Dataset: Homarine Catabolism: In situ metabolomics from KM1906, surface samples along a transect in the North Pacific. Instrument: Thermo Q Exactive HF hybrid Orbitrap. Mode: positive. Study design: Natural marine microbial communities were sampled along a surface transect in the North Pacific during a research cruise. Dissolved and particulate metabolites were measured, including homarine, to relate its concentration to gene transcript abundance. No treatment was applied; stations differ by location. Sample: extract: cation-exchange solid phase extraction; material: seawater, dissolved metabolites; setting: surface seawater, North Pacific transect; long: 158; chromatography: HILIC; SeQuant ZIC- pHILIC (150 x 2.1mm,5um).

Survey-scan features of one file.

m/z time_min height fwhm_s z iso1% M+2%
113.108 0.10 3.4e8 3 - - -
115.123 0.10 8.1e7 3 - - -
96.081 0.10 8.1e7 3 - - -
214.090 0.10 7.6e7 4 1 11 4
72.082 0.10 4.8e7 4 1 5 -
88.076 0.10 3.4e7 3 1 5 -
116.107 0.10 3.1e7 3 - - -
114.092 0.10 2.8e7 3 - - -
112.076 0.10 2.8e7 3 1 6 -
132.102 0.10 2.8e7 3 - - -
98.097 0.10 1.7e7 3 - - -
70.066 0.10 1.1e7 3 - - -
231.116 0.10 9.4e6 4 1 13 5
118.066 0.10 6.9e6 5 1 11 -
158.118 0.10 4.7e6 3 - - -
97.077 0.10 4.6e6 3 - - -
158.027 0.10 4.1e6 4 - - -
140.107 0.10 3.9e6 3 - - -
85.077 0.10 2.6e6 3 - - -
94.066 0.10 2.5e6 3 - - -
86.061 0.10 2.3e6 3 - - -
156.150 0.10 2.1e6 3 - - -
141.001 0.10 1.8e6 5 - - -
80.050 0.10 1.3e6 3 - - -
144.138 0.10 1.3e6 3 - - -
142.123 0.10 1.2e6 3 - - -
90.092 0.10 1.2e6 3 - - -
212.074 0.10 1.1e6 4 - - -
84.081 0.10 8.4e5 3 - - -
174.113 0.10 5.7e5 3 - - -
86.097 0.10 4.8e5 3 - - -
122.097 0.10 4.4e5 3 - - -
172.145 0.10 4.0e5 4 - - -
109.076 0.10 3.8e5 3 - - -
198.124 0.10 3.0e5 5 - - -
227.592 0.10 1.9e5 4 - - -
89.072 0.10 1.7e5 5 - - -
259.148 0.11 5.5e6 4 1 12 5
89.108 0.11 1.1e6 8 - - -
62.983 0.11 5.5e5 8 - - -
99.092 0.11 3.7e5 5 - - -
168.946 0.11 3.2e5 8 - - -
139.018 0.11 2.4e5 4 - - -
318.901 0.11 1.6e5 5 - - -
296.919 0.11 1.3e5 5 - - -
186.149 0.11 1.2e5 5 - - -
380.901 0.11 1.2e5 5 - - -
71.050 0.11 1.1e5 5 - - -
128.954 0.13 3.3e6 9 1 1 -
234.918 0.13 6.0e5 5 - - -
383.400 0.13 4.2e5 15 - - -
274.911 0.13 4.2e5 5 - - -
340.883 0.13 1.9e5 5 - - -
380.875 0.13 1.2e5 5 - - -
87.092 0.14 3.7e6 11 1 3 -
131.118 0.14 2.3e6 9 1 8 -
100.113 0.14 7.5e5 6 - - -
144.928 0.14 2.2e5 14 - - -
64.017 0.14 2.0e5 24 - - -
88.113 0.14 1.4e5 19 - - -
74.097 0.16 4.8e7 8 1 5 -
324.077 0.16 7.3e5 6 1 7 -
397.167 0.16 4.2e5 5 - - -
75.094 0.16 1.7e5 6 - - -
108.081 0.16 1.1e5 17 - - -
168.158 0.16 1.1e5 4 - - -
369.135 0.17 2.7e5 7 - - -
363.088 0.17 1.1e5 7 - - -
339.265 0.19 4.8e5 85 - - -
520.356 0.19 2.3e5 20 1 41 -
194.085 0.22 3.3e5 83 - - -
130.159 0.24 4.7e5 78 - - -
284.197 0.24 4.5e5 84 - - -
269.035 0.25 3.8e5 85 - - -
93.022 0.25 1.1e5 19 - - -
296.046 0.27 4.4e6 85 1 4 -
341.104 0.27 8.5e5 85 1 7 -
125.071 0.34 2.1e5 15 - - -
286.118 0.36 1.9e5 77 - - -
125.071 0.42 1.9e5 5 - - -
85.077 0.46 2.6e5 47 - - -
95.025 0.50 1.6e5 65 - - -
125.071 0.52 2.0e5 6 - - -
62.983 0.60 1.6e5 60 - - -
125.071 0.62 2.0e5 17 1 9 -
241.060 0.63 1.1e5 85 - - -
112.062 0.87 1.6e5 15 - - -
125.071 0.89 2.1e5 9 - - -
75.101 0.92 2.5e5 27 - - -
144.982 1.01 1.8e5 87 - - -
112.076 1.23 2.1e5 13 - - -
125.071 1.28 1.9e5 5 - - -
125.071 1.39 2.0e5 12 - - -
432.239 1.52 5.2e5 11 1 28 6
415.212 1.52 2.8e5 10 1 26 -
460.270 1.54 5.7e5 11 1 30 5
264.145 1.54 1.1e5 7 - - -
177.055 1.55 1.3e5 9 - - -
223.097 1.55 1.2e5 10 - - -
259.148 1.57 2.7e6 18 - - -
236.113 1.57 6.1e5 9 1 11 -
234.077 1.57 3.5e5 108 - - -
205.144 1.57 2.1e5 8 1 12 -
159.065 1.57 2.1e5 9 1 8 -
87.045 1.57 2.0e5 8 - - -
222.170 1.57 1.6e5 8 - - -
309.041 1.57 1.5e5 22 - - -
367.094 1.58 2.8e5 15 - - -
272.970 1.60 2.2e5 17 - - -
231.116 1.61 2.1e6 16 - - -
239.128 1.61 1.3e6 10 1 14 -
284.186 1.61 5.2e5 14 - - -
260.151 1.61 3.8e5 18 - - -
101.060 1.61 3.2e5 12 - - -
191.128 1.61 2.6e5 16 1 8 -
261.144 1.61 1.2e5 18 - - -
214.090 1.63 1.7e7 18 1 10 4
163.076 1.63 1.6e6 10 1 10 -
158.027 1.63 6.7e5 18 1 7 7
141.001 1.63 4.5e5 16 1 7 4
119.069 1.63 3.5e5 19 - - -
191.164 1.63 2.0e5 9 - - -
235.154 1.63 1.7e5 9 1 15 -
181.122 1.63 1.7e5 15 - - -
252.181 1.63 1.4e5 10 - - -
185.117 1.63 1.1e5 8 - - -
75.101 1.64 2.8e5 74 - - -
202.144 1.64 1.8e5 9 - - -
183.078 1.64 1.4e5 7 - - -
112.062 1.66 1.4e5 17 - - -
238.165 1.66 1.3e5 9 - - -
118.066 1.67 4.0e6 17 - - -
199.181 1.67 3.7e6 10 1 11 -
228.069 1.67 4.5e5 11 1 14 -
158.154 1.67 3.8e5 12 1 14 -
232.120 1.67 2.5e5 21 - - -
84.064 1.67 1.9e5 152 - - -
95.025 1.67 1.6e5 112 - - -
245.096 1.67 1.4e5 10 - - -
192.139 1.67 1.4e5 10 - - -
221.139 1.67 1.1e5 8 - - -
188.128 1.67 1.1e5 9 - - -
217.107 1.69 8.1e5 9 1 11 -
207.159 1.69 5.8e5 7 1 15 12
234.134 1.69 3.7e5 9 1 15 -
224.186 1.69 3.4e5 7 - - -
273.127 1.69 2.6e5 9 1 16 -
173.081 1.69 1.9e5 9 - - -
153.091 1.69 1.6e5 17 - - -
252.217 1.69 1.1e5 8 - - -
171.102 1.69 1.1e5 9 - - -
251.186 1.71 8.1e5 8 1 15 -
105.034 1.71 6.1e5 10 1 8 -
131.118 1.71 5.3e5 7 - - -
300.217 1.71 4.6e5 7 1 14 -
228.123 1.71 2.6e5 8 - - -
255.159 1.71 2.5e5 8 - - -
144.138 1.71 2.4e5 8 - - -
272.186 1.71 2.1e5 8 1 15 -
95.050 1.71 1.5e5 25 - - -
296.243 1.71 1.2e5 6 - - -
163.133 1.72 3.3e7 7 1 9 -
180.160 1.72 1.1e7 7 1 9 -
107.071 1.72 3.0e6 7 1 4 -
149.060 1.72 2.6e6 7 1 9 -
211.097 1.72 1.3e6 7 1 7 -
89.060 1.72 1.1e6 7 1 6 -
208.191 1.72 1.0e6 6 1 11 10
130.087 1.72 6.8e5 7 1 7 -
124.087 1.72 6.7e5 99 - - -
256.155 1.72 4.6e5 9 1 13 -
130.159 1.72 4.4e5 161 - - -
169.086 1.72 2.7e5 8 - - -
128.954 1.72 2.6e5 5 - - -
83.086 1.72 1.9e5 7 - - -
148.097 1.72 1.6e5 5 - - -
262.165 1.72 1.6e5 8 - - -
97.065 1.72 1.2e5 19 - - -
123.081 1.72 1.1e5 14 - - -
101.097 1.74 2.5e5 7 - - -
362.170 1.74 1.4e5 8 - - -
252.067 1.74 1.3e5 9 - - -
208.155 1.74 1.3e5 16 - - -
204.102 1.75 4.7e5 8 1 13 -
169.123 1.75 1.7e5 14 - - -
170.027 1.75 1.6e5 10 - - -
115.076 1.75 1.5e5 9 - - -
171.149 1.77 1.9e7 8 1 9 -
196.170 1.77 1.8e7 10 1 13 -
275.143 1.77 9.1e5 7 1 11 5
149.117 1.77 5.5e5 7 1 9 -
230.085 1.77 5.4e5 7 1 10 -
213.160 1.77 4.3e5 9 1 10 -
212.074 1.77 2.8e5 10 - - -
241.228 1.77 2.7e5 9 - - -
125.071 1.77 2.5e5 30 - - -
183.102 1.77 2.4e5 8 - - -
168.138 1.77 2.0e5 14 - - -
155.107 1.77 1.7e5 11 - - -
218.139 1.77 1.3e5 9 - - -
81.045 1.77 1.2e5 586 - - -
237.170 1.77 1.2e5 7 - - -
172.147 1.77 1.2e5 9 - - -
198.185 1.78 5.9e6 11 1 14 1
73.066 1.78 4.7e5 6 - - -
91.055 1.78 1.6e5 36 - - -
166.144 1.78 1.6e5 6 - - -
95.086 1.78 1.5e5 24 - - -
109.102 1.78 1.4e5 20 - - -
123.117 1.78 1.2e5 26 - - -
146.118 1.79 1.7e5 7 - - -
102.092 1.79 1.5e5 157 - - -
89.072 1.79 1.4e5 10 - - -
237.196 1.79 1.2e5 11 - - -
194.154 1.81 1.8e6 10 1 13 -
379.332 1.81 2.5e5 9 1 25 -
432.281 1.81 1.8e5 8 - - -
225.196 1.82 7.3e5 16 1 16 -
367.332 1.82 5.9e5 7 1 31 -
179.064 1.82 4.7e5 8 1 13 -
116.107 1.82 4.2e5 15 - - -
156.139 1.82 2.1e5 15 - - -
246.170 1.82 1.7e5 11 - - -
136.076 1.82 1.7e5 7 - - -
196.118 1.82 1.7e5 6 - - -
117.091 1.82 1.5e5 10 - - -
184.170 1.84 6.8e7 11 1 12 1
193.144 1.84 1.2e6 7 - - -
210.170 1.84 6.0e5 7 1 8 20
142.123 1.84 5.9e5 15 - - -
229.228 1.84 4.6e5 10 1 18 -
238.201 1.84 2.8e5 6 - - -
141.091 1.84 1.1e5 12 - - -
135.102 1.86 1.1e6 6 1 6 2
388.255 1.86 2.4e5 9 1 17 -
152.128 1.86 1.5e5 6 - - -
141.139 1.86 1.4e5 199 - - -
165.113 1.87 2.7e5 6 - - -
347.243 1.87 2.3e5 10 - - -
182.139 1.87 1.9e5 6 - - -
134.090 1.87 1.7e5 10 - - -
62.983 1.87 1.2e5 27 - - -
198.149 1.89 2.1e5 13 - - -
344.229 1.90 3.0e5 7 1 17 -
128.107 1.90 1.8e5 18 - - -
162.092 1.90 1.5e5 12 - - -
128.954 1.92 4.2e5 22 - - -
195.092 1.92 1.4e5 11 - - -
125.037 1.92 1.1e5 6 - - -
166.087 1.93 2.7e6 6 1 10 -
210.059 1.93 1.2e5 22 - - -
300.202 1.95 3.0e5 8 1 15 -
126.092 1.95 1.7e5 10 - - -
220.097 1.95 1.7e5 8 - - -
168.102 1.95 1.2e5 13 - - -
143.107 1.96 1.5e5 7 - - -
154.086 1.96 1.3e5 10 - - -
345.169 1.96 1.1e5 8 - - -
179.128 1.98 1.5e5 9 - - -
130.065 1.98 1.1e5 8 - - -
89.108 1.99 2.9e5 9 - - -
185.118 1.99 2.1e5 10 - - -
148.076 1.99 1.6e5 9 - - -
151.092 1.99 1.6e5 8 - - -
107.086 1.99 1.2e5 37 - - -
167.107 2.01 3.7e5 11 1 11 -
248.186 2.01 2.9e5 9 1 15 -
131.118 2.02 4.4e5 53 - - -
239.149 2.02 4.0e5 6 1 11 -
256.176 2.02 2.0e5 6 - - -
138.092 2.04 2.8e5 18 - - -
244.191 2.04 1.6e5 8 - - -
100.076 2.06 2.5e6 6 1 5 -
132.102 2.06 4.3e5 232 - - -
226.180 2.06 1.5e5 8 - - -
289.249 2.06 1.0e5 7 - - -
152.128 2.09 7.8e5 5 1 6 -
135.102 2.09 5.8e5 5 - - -
116.107 2.09 3.4e5 4 - - -
172.133 2.09 2.9e5 13 1 11 -
117.091 2.09 2.3e5 5 - - -
117.103 2.09 1.7e5 7 - - -
190.050 2.10 5.3e5 6 1 11 -
112.076 2.10 3.0e5 34 - - -
151.112 2.10 1.3e5 8 - - -
114.092 2.12 2.0e7 5 1 7 -
96.081 2.12 6.6e5 222 - - -
211.144 2.12 4.0e5 8 - - -
155.118 2.12 1.9e5 6 - - -
274.213 2.12 1.8e5 7 1 21 -
103.087 2.12 1.3e5 5 - - -
286.012 2.12 1.3e5 8 - - -
244.986 2.12 1.2e5 9 - - -
195.123 2.13 1.6e6 5 1 8 -
212.150 2.13 3.5e5 5 - - -
124.076 2.13 2.5e5 12 - - -
268.062 2.13 1.9e5 9 - - -
250.087 2.13 1.2e5 9 - - -
513.135 2.13 1.1e5 6 - - -
520.356 2.15 1.2e5 7 1 45 -
134.060 2.15 1.1e5 7 - - -
135.097 2.16 8.3e5 6 1 15 -
536.210 2.16 4.1e5 5 1 27 -
291.138 2.16 2.2e5 6 - - -
302.196 2.18 5.5e5 6 1 17 -
219.057 2.18 2.0e5 5 - - -
200.165 2.18 2.0e5 13 1 19 -
182.154 2.19 2.2e5 8 - - -
146.060 2.21 7.4e5 6 1 12 -
202.180 2.22 1.2e6 6 1 12 -
158.118 2.22 5.6e5 6 1 8 -
227.176 2.22 3.3e5 6 1 17 -
267.961 2.22 1.9e5 4 - - -
154.050 2.22 1.9e5 6 - - -
269.959 2.22 1.7e5 4 - - -
99.045 2.22 1.4e5 5 - - -
155.107 2.22 1.4e5 6 - - -
187.144 2.22 1.3e5 5 - - -
139.087 2.22 1.2e5 6 - - -
266.081 2.22 1.1e5 7 - - -
151.097 2.24 2.4e6 4 1 5 2
168.123 2.24 1.6e6 4 1 8 12
239.082 2.24 7.4e5 5 1 15 -
214.050 2.24 6.5e5 5 1 13 -
110.061 2.24 6.3e5 5 1 7 -
200.071 2.24 5.3e5 5 - - -
223.971 2.24 3.3e5 5 - - -
224.071 2.24 3.3e5 4 - - -
225.969 2.24 3.2e5 5 1 13 -
98.061 2.24 2.7e5 5 - - -
169.102 2.24 2.6e5 5 - - -
188.071 2.24 2.4e5 5 - - -
226.050 2.24 2.2e5 4 - - -
168.102 2.24 2.2e5 6 - - -
89.060 2.24 2.1e5 4 - - -
180.102 2.24 2.1e5 5 - - -
206.081 2.24 2.0e5 4 - - -
95.086 2.24 1.9e5 5 - - -
156.102 2.24 1.8e5 8 - - -
94.066 2.24 1.8e5 38 - - -
188.128 2.24 1.7e5 6 - - -
172.097 2.24 1.7e5 6 - - -
198.149 2.24 1.6e5 4 - - -
197.129 2.24 1.6e5 6 - - -
196.155 2.24 1.5e5 3 - - -
171.102 2.24 1.3e5 5 - - -
200.128 2.24 1.2e5 9 - - -
216.160 2.24 1.2e5 4 - - -
185.118 2.24 1.1e5 5 - - -
421.093 2.24 1.1e5 5 - - -
227.139 2.24 1.1e5 5 - - -
247.167 2.25 5.6e6 5 1 12 1
174.055 2.25 3.7e6 4 1 10 -
124.087 2.25 2.7e6 5 1 6 -
239.139 2.25 1.4e6 5 1 11 -
284.197 2.25 9.5e5 5 1 15 -
144.102 2.25 5.6e5 6 - - -
88.040 2.25 4.8e5 4 - - -
186.113 2.25 4.5e5 4 1 10 -
150.076 2.25 4.2e5 4 - - -
206.140 2.25 1.2e5 5 - - -
261.121 2.25 1.1e5 5 - - -
230.248 2.27 1.1e5 11 - - -
119.061 2.28 5.4e5 10 - - -
125.071 2.28 4.9e5 19 - - -
225.208 2.28 1.7e5 35 1 12 -
62.061 2.30 3.4e5 52 - - -
89.108 2.30 3.2e5 40 - - -
87.092 2.36 5.9e5 181 - - -
86.061 2.39 1.8e5 57 - - -
128.954 2.44 6.2e5 89 - - -
89.072 2.46 3.0e5 14 - - -
140.034 2.47 1.1e6 25 1 7 -
122.024 2.52 2.3e5 25 - - -
144.982 2.55 8.7e5 24 1 4 45
62.983 2.55 1.4e5 48 - - -
146.060 2.60 2.9e5 20 - - -
147.055 2.62 3.9e5 35 1 9 -
182.165 2.65 2.0e5 299 - - -
97.040 2.71 7.1e5 17 1 5 -
62.061 2.71 2.8e5 59 - - -
96.045 2.72 9.7e5 21 1 7 3
84.064 2.79 1.5e5 15 - - -
98.097 2.85 1.7e5 7 - - -
130.087 2.90 4.5e5 36 - - -
89.108 2.90 2.6e5 104 - - -
175.039 2.93 3.6e5 23 1 8 -
131.118 2.96 3.0e5 7 - - -
100.076 2.96 2.5e5 9 - - -
98.097 3.00 1.7e5 11 - - -
131.118 3.04 3.0e5 4 - - -
84.064 3.05 1.7e5 57 - - -
131.118 3.16 3.1e5 18 - - -
100.076 3.19 2.4e5 26 - - -
98.097 3.19 1.6e5 247 - - -
131.118 3.41 3.2e5 28 - - -
112.076 3.43 1.6e5 35 - - -
140.034 3.63 1.9e5 21 - - -
75.056 3.66 1.4e5 23 - - -
98.061 3.67 2.6e5 28 - - -
